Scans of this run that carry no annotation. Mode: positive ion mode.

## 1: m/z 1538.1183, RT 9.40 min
# peak_mz,Int.
184.074,100.0
782.572,4.2
756.557,4.0

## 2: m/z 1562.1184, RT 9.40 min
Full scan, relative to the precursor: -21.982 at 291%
# peak_mz,Int.
184.074,100.0
125.000,3.1
806.571,3.0

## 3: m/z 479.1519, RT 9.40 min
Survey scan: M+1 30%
# peak_mz,Int.
97.011,100.0
479.152,7.8

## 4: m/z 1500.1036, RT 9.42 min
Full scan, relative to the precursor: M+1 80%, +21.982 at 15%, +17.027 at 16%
# peak_mz,Int.
184.074,100.0

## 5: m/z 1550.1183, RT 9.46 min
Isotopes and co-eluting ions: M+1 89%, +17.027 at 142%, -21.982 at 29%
# peak_mz,Int.
184.074,100.0
125.000,3.5
198.089,3.0

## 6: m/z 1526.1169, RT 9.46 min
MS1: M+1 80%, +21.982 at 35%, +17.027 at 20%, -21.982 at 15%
# peak_mz,Int.
184.074,100.0
125.000,3.3
185.077,3.1

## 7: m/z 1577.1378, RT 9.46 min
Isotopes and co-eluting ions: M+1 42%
# peak_mz,Int.
184.074,100.0
185.077,6.5
125.000,3.7

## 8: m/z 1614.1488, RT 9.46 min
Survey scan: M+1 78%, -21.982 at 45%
# peak_mz,Int.
184.074,100.0
125.000,3.6

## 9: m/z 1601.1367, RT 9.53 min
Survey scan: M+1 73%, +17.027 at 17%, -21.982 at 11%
# peak_mz,Int.
184.074,100.0
185.077,5.7
125.000,3.9

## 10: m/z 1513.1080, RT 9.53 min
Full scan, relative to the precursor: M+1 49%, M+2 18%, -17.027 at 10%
# peak_mz,Int.
184.074,100.0
185.077,6.7
756.555,3.1
125.000,3.1
757.558,3.1

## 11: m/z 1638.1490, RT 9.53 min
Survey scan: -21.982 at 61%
# peak_mz,Int.
184.074,100.0
125.000,3.9
832.587,3.2

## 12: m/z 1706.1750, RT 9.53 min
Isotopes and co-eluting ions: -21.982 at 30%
# peak_mz,Int.
184.074,100.0
125.000,4.0
900.613,3.2

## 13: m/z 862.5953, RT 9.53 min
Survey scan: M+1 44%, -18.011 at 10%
# peak_mz,Int.
184.074,100.0
86.097,6.5
125.000,3.2

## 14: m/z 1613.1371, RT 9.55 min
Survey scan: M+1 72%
# peak_mz,Int.
184.074,100.0
185.077,5.2
125.000,3.9

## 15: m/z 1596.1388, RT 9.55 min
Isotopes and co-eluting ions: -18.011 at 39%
# peak_mz,Int.
184.074,100.0
790.576,3.9
125.000,3.4

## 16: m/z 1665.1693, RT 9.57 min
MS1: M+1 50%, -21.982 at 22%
# peak_mz,Int.
184.074,100.0
185.077,5.4
125.000,3.9

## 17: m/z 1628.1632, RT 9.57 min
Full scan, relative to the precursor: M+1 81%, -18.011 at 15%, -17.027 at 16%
# peak_mz,Int.
184.074,100.0
185.077,5.1
125.000,4.0

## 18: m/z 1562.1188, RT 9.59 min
# peak_mz,Int.
184.074,100.0
806.570,3.5
756.554,3.2
125.000,3.1

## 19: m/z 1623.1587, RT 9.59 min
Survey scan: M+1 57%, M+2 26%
# peak_mz,Int.
184.074,100.0
185.077,6.1
125.000,4.0

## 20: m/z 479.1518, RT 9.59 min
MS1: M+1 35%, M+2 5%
# peak_mz,Int.
97.011,100.0
479.152,7.8

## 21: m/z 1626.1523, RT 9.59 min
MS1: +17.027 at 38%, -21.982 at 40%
# peak_mz,Int.
184.074,100.0
125.000,3.3

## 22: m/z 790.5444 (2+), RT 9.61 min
# peak_mz,Int.
184.074,100.0
86.097,7.3

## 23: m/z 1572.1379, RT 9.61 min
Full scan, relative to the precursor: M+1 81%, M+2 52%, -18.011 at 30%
# peak_mz,Int.
184.074,100.0
125.000,3.9

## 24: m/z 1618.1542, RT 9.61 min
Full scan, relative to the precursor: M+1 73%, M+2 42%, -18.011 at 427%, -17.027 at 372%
# peak_mz,Int.
184.074,100.0
629.512,14.6
185.077,13.4
812.578,9.5
186.078,7.3
198.089,4.5
125.000,4.5
753.499,4.4
623.505,4.3

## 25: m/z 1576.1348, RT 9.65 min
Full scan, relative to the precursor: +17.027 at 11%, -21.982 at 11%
# peak_mz,Int.
184.074,100.0
125.000,3.5

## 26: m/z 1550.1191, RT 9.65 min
# peak_mz,Int.
184.074,100.0
806.570,3.4
125.000,3.1
744.557,3.1

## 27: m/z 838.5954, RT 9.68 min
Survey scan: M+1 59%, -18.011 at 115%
# peak_mz,Int.
184.074,100.0
86.097,9.2
655.529,8.9

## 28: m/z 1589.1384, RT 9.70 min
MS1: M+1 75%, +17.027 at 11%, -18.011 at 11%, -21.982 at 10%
# peak_mz,Int.
184.074,100.0
185.077,6.2
125.000,4.3

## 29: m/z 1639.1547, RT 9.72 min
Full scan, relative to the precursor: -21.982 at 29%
# peak_mz,Int.
184.074,100.0
185.077,5.4
125.000,4.4

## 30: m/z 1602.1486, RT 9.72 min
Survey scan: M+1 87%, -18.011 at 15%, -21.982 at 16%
# peak_mz,Int.
184.074,100.0
125.000,3.7

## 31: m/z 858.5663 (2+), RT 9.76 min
# peak_mz,Int.
184.074,100.0
86.097,6.5
125.000,3.3

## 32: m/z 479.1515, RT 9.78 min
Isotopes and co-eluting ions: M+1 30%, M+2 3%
# peak_mz,Int.
97.011,100.0
479.152,7.3

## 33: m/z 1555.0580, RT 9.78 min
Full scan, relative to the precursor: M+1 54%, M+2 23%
# peak_mz,Int.
649.520,100.0
650.525,86.4
623.505,85.7
184.074,82.9
624.507,70.6
131.086,10.9
109.102,10.7
185.077,9.6
119.086,6.9
117.071,5.5
133.102,5.4
354.281,5.0
107.086,4.7
143.086,4.6
121.102,4.5
125.000,4.5
145.101,4.4
313.275,4.4
709.939,3.9
135.118,3.6
159.118,3.5
650.651,3.5
123.117,3.3
265.254,3.2
339.291,3.2
186.078,3.0

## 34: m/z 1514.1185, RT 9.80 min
# peak_mz,Int.
184.074,100.0

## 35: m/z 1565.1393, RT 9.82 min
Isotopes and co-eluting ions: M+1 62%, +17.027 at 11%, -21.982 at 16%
# peak_mz,Int.
184.074,100.0
185.077,6.0
125.000,3.3

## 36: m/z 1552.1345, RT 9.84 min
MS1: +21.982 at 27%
# peak_mz,Int.
184.074,100.0
125.000,3.3

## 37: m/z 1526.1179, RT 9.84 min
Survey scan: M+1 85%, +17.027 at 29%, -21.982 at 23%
# peak_mz,Int.
184.074,100.0
125.000,3.5
820.587,3.2

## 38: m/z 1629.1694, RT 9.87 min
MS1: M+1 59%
# peak_mz,Int.
184.074,100.0
185.077,5.9
125.000,4.0

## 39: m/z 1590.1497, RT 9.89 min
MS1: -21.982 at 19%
# peak_mz,Int.
184.074,100.0
782.571,3.4
125.000,3.4

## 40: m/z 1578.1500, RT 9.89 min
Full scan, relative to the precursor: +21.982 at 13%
# peak_mz,Int.
184.074,100.0

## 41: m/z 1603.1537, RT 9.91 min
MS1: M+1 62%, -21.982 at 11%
# peak_mz,Int.
184.074,100.0
185.077,5.6
125.000,4.1

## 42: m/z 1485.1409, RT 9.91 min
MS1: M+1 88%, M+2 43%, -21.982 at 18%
# peak_mz,Int.
184.074,100.0
125.000,3.2

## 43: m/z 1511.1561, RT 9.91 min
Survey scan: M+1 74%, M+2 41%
# peak_mz,Int.
184.074,100.0
125.000,3.5

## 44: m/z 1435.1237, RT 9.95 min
# peak_mz,Int.
184.074,100.0
125.000,3.9
732.553,3.2

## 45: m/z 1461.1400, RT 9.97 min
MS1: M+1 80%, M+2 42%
# peak_mz,Int.
184.074,100.0
758.567,3.1

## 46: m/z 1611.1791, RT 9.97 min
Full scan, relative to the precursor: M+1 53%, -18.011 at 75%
# peak_mz,Int.
184.074,100.0
185.077,5.5
125.000,4.0

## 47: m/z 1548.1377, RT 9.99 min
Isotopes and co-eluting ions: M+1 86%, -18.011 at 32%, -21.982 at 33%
# peak_mz,Int.
184.074,100.0
790.581,4.8
758.569,4.2
125.000,3.2

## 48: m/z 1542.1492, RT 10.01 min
# peak_mz,Int.
184.074,100.0
758.571,4.0
784.586,3.8
125.000,3.0

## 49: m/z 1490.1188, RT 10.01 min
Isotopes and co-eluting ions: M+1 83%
# peak_mz,Int.
184.074,100.0
732.553,4.2
758.571,3.7

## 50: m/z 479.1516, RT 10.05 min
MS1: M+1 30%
# peak_mz,Int.
97.011,100.0
479.152,7.5

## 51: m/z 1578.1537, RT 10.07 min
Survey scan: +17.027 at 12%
# peak_mz,Int.
184.074,100.0
125.000,3.9
185.077,3.6

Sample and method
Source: Danio rerio
Mass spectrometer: Thermo Q Exactive HF-X Orbitrap
Study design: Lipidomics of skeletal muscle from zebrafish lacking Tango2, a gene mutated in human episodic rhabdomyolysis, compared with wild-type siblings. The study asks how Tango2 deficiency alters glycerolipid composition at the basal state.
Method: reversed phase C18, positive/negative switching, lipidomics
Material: muscle
Time: 4 weeks
Genotype: tango2 mutant
Sample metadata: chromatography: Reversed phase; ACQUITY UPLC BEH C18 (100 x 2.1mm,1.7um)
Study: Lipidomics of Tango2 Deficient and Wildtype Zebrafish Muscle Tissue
